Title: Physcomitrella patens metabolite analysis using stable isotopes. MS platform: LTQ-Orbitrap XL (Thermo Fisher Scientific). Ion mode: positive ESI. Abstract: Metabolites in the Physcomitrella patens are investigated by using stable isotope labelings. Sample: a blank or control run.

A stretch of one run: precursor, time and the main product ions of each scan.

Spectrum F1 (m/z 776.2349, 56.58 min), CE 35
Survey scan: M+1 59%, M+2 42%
peakList <- data.frame(mz = c(281.087, 283.209, 429.214, 502.806, 503.793, 505.056, 711.398, 717.418, 742.329, 743.011),
  intensity = c(83, 39, 70, 48, 39, 84, 39, 45, 100, 63))

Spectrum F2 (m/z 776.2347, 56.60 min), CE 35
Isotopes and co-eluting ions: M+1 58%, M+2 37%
peakList <- data.frame(mz = c(267.117, 281.106, 341.059, 355.132, 371.013, 429.033, 444.933, 502.899, 518.779, 740.525),
  intensity = c(11, 56, 19, 26, 35, 46, 36, 74, 19, 100))

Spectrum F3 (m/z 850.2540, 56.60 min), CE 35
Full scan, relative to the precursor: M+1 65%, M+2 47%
peakList <- data.frame(mz = c(267.157, 281.213, 355.091, 370.955, 429.131, 444.985, 502.831, 814.318, 831.459, 833.547),
  intensity = c(28, 42, 100, 33, 38, 29, 17, 97, 16, 18))

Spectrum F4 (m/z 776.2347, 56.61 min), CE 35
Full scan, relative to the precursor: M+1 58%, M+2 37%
peakList <- data.frame(mz = c(281.140, 282.144, 355.319, 371.109, 428.918, 429.721, 502.799, 503.430, 504.046, 741.412),
  intensity = c(52, 26, 15, 17, 21, 16, 17, 17, 33, 100))

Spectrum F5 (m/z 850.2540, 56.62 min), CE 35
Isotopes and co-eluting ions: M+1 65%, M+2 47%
peakList <- data.frame(mz = c(281.202, 282.152, 355.137, 356.132, 371.007, 502.798, 504.128, 787.376, 815.253, 833.288),
  intensity = c(40, 20, 100, 79, 23, 21, 29, 21, 93, 22))

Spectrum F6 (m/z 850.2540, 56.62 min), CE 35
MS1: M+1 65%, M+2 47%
peakList <- data.frame(mz = c(281.126, 355.050, 356.094, 357.233, 372.952, 430.043, 431.245, 578.873, 815.741, 816.641),
  intensity = c(26, 100, 36, 46, 23, 23, 31, 20, 43, 79))

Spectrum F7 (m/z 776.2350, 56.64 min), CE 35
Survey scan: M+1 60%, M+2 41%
peakList <- data.frame(mz = c(281.076, 341.096, 355.172, 370.962, 429.015, 444.940, 502.959, 518.882, 739.805, 740.536),
  intensity = c(67, 17, 35, 53, 52, 45, 93, 20, 28, 100))

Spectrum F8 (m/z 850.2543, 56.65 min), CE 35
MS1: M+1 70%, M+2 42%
peakList <- data.frame(mz = c(267.013, 281.150, 325.229, 355.101, 371.024, 429.003, 445.040, 502.927, 814.474, 833.427),
  intensity = c(10, 33, 10, 100, 21, 21, 20, 19, 93, 21))

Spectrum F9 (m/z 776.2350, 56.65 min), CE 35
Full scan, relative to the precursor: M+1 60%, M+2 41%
peakList <- data.frame(mz = c(267.081, 281.085, 282.200, 371.991, 430.074, 446.002, 502.728, 503.879, 741.314, 759.647),
  intensity = c(19, 37, 32, 25, 22, 29, 29, 44, 100, 20))

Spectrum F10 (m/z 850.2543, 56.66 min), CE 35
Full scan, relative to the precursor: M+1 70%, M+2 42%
peakList <- data.frame(mz = c(281.145, 355.068, 356.113, 371.125, 372.015, 430.122, 444.903, 814.707, 815.459, 832.490),
  intensity = c(26, 100, 49, 35, 31, 24, 35, 48, 86, 23))

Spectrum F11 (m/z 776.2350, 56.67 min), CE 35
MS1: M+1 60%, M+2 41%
peakList <- data.frame(mz = c(281.123, 283.122, 370.855, 431.065, 444.979, 502.922, 503.827, 505.012, 741.705, 742.406),
  intensity = c(98, 50, 47, 80, 42, 40, 56, 94, 58, 100))

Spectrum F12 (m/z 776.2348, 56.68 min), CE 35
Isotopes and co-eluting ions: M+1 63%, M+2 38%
peakList <- data.frame(mz = c(267.109, 281.122, 341.110, 355.111, 371.007, 429.032, 444.921, 502.961, 518.896, 740.552),
  intensity = c(15, 62, 19, 27, 53, 53, 41, 83, 17, 100))

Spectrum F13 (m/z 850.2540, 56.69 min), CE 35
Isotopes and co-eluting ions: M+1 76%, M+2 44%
peakList <- data.frame(mz = c(266.929, 281.133, 341.131, 355.188, 371.047, 428.988, 445.018, 502.912, 814.405, 833.357),
  intensity = c(21, 33, 9, 100, 25, 24, 19, 14, 93, 9))

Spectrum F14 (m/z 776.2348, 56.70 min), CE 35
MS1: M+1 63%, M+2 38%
peakList <- data.frame(mz = c(281.176, 282.209, 371.141, 429.009, 429.969, 444.917, 502.921, 503.829, 740.938, 741.717),
  intensity = c(74, 41, 36, 54, 40, 33, 39, 100, 51, 94))

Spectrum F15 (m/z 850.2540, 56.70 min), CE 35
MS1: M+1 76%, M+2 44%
peakList <- data.frame(mz = c(281.091, 282.114, 355.059, 356.111, 371.099, 429.191, 444.965, 503.928, 814.943, 815.656),
  intensity = c(30, 23, 100, 73, 21, 20, 26, 23, 55, 71))

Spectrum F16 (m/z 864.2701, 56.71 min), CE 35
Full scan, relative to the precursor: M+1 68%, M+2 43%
peakList <- data.frame(mz = c(267.062, 281.130, 325.171, 341.135, 355.102, 371.067, 428.982, 444.943, 503.006, 814.342),
  intensity = c(22, 41, 12, 18, 100, 41, 28, 31, 14, 15))

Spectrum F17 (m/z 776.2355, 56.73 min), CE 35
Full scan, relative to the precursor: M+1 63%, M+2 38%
peakList <- data.frame(mz = c(281.072, 296.957, 341.078, 355.118, 371.012, 429.008, 444.991, 502.872, 518.891, 740.469),
  intensity = c(57, 12, 15, 25, 45, 45, 35, 87, 20, 100))

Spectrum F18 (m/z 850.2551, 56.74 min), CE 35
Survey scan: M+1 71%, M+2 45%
peakList <- data.frame(mz = c(280.972, 341.012, 355.112, 371.043, 429.009, 444.985, 813.886, 814.564, 831.468, 833.249),
  intensity = c(42, 26, 100, 33, 22, 28, 30, 62, 24, 29))

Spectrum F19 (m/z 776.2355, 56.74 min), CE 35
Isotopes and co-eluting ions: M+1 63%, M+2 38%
peakList <- data.frame(mz = c(267.209, 281.108, 282.204, 428.953, 430.020, 445.836, 502.769, 503.860, 740.967, 741.639),
  intensity = c(27, 54, 40, 30, 31, 21, 36, 59, 29, 100))

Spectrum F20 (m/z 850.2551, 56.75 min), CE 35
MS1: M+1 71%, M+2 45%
peakList <- data.frame(mz = c(281.216, 355.105, 356.184, 371.826, 429.770, 445.946, 577.423, 787.474, 814.873, 815.576),
  intensity = c(31, 81, 52, 28, 56, 22, 26, 23, 50, 100))

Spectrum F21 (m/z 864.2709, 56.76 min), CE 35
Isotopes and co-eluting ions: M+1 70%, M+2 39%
peakList <- data.frame(mz = c(267.077, 281.173, 325.168, 341.076, 355.156, 371.087, 428.964, 444.886, 502.848, 814.627),
  intensity = c(33, 40, 18, 30, 100, 40, 39, 29, 19, 24))

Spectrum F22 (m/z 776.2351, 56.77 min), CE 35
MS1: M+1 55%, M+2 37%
peakList <- data.frame(mz = c(281.097, 297.007, 355.126, 371.034, 428.998, 444.946, 502.913, 518.908, 739.603, 740.660),
  intensity = c(69, 15, 29, 39, 45, 36, 81, 17, 17, 100))

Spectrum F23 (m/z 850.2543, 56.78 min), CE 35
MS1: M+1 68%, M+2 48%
peakList <- data.frame(mz = c(267.168, 281.108, 325.087, 341.191, 355.124, 371.001, 429.172, 445.002, 502.989, 814.459),
  intensity = c(17, 45, 19, 15, 100, 19, 25, 20, 25, 74))

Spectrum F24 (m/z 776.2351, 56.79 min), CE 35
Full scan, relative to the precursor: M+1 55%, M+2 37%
peakList <- data.frame(mz = c(281.240, 370.997, 371.974, 428.969, 429.968, 446.050, 502.822, 503.877, 740.895, 741.590),
  intensity = c(61, 26, 29, 34, 48, 40, 32, 64, 31, 100))

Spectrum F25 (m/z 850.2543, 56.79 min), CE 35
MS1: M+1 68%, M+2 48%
peakList <- data.frame(mz = c(267.072, 281.221, 282.105, 355.056, 356.168, 370.878, 429.980, 502.920, 503.969, 815.527),
  intensity = c(18, 18, 12, 79, 48, 16, 15, 14, 17, 100))

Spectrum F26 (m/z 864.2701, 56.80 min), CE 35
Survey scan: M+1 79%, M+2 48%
peakList <- data.frame(mz = c(267.196, 281.025, 341.008, 355.213, 371.044, 428.933, 445.152, 814.642, 817.637, 845.576),
  intensity = c(46, 52, 28, 100, 53, 44, 44, 33, 25, 27))

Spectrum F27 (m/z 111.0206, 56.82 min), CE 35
peakList <- data.frame(mz = c(57.075, 68.916, 70.054, 103.019),
  intensity = c(30, 18, 11, 100))

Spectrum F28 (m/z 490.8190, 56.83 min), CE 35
peakList <- data.frame(mz = c(449.828, 467.403),
  intensity = c(100, 10))

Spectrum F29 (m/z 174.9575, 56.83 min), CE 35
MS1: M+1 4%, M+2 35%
peakList <- data.frame(mz = c(133.965),
  intensity = c(100))

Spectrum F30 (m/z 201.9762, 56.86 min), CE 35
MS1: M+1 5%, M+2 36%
peakList <- data.frame(mz = c(160.993),
  intensity = c(100))

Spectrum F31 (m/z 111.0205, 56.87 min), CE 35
peakList <- data.frame(mz = c(70.088, 88.048, 96.928, 108.145),
  intensity = c(5, 100, 50, 20))

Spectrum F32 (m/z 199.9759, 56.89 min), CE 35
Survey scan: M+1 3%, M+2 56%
peakList <- data.frame(mz = c(158.143, 158.969, 160.049),
  intensity = c(31, 100, 6))

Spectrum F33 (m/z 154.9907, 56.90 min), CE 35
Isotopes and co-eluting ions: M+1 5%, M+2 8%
peakList <- data.frame(mz = c(96.986, 110.991, 114.054),
  intensity = c(8, 4, 100))

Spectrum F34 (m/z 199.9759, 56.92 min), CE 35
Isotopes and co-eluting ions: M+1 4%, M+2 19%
peakList <- data.frame(mz = c(154.955, 158.028, 158.991, 159.946),
  intensity = c(3, 17, 100, 6))

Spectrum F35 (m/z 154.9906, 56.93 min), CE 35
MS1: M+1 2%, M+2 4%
peakList <- data.frame(mz = c(96.956, 111.010, 114.044),
  intensity = c(11, 4, 100))

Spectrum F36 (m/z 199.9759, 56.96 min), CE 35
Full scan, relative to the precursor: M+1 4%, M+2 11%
peakList <- data.frame(mz = c(154.931, 158.019, 158.976, 160.039, 176.818),
  intensity = c(4, 15, 100, 7, 3))

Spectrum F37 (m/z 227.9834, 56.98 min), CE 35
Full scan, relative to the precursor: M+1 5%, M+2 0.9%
peakList <- data.frame(mz = c(186.919),
  intensity = c(100))

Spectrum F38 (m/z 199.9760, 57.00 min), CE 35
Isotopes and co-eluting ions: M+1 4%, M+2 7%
peakList <- data.frame(mz = c(155.041, 158.957, 160.046),
  intensity = c(3, 100, 7))

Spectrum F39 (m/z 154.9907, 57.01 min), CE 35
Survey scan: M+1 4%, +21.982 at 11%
peakList <- data.frame(mz = c(97.006, 114.070),
  intensity = c(11, 100))

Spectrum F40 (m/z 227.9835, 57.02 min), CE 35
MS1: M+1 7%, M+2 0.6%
peakList <- data.frame(mz = c(187.050),
  intensity = c(100))
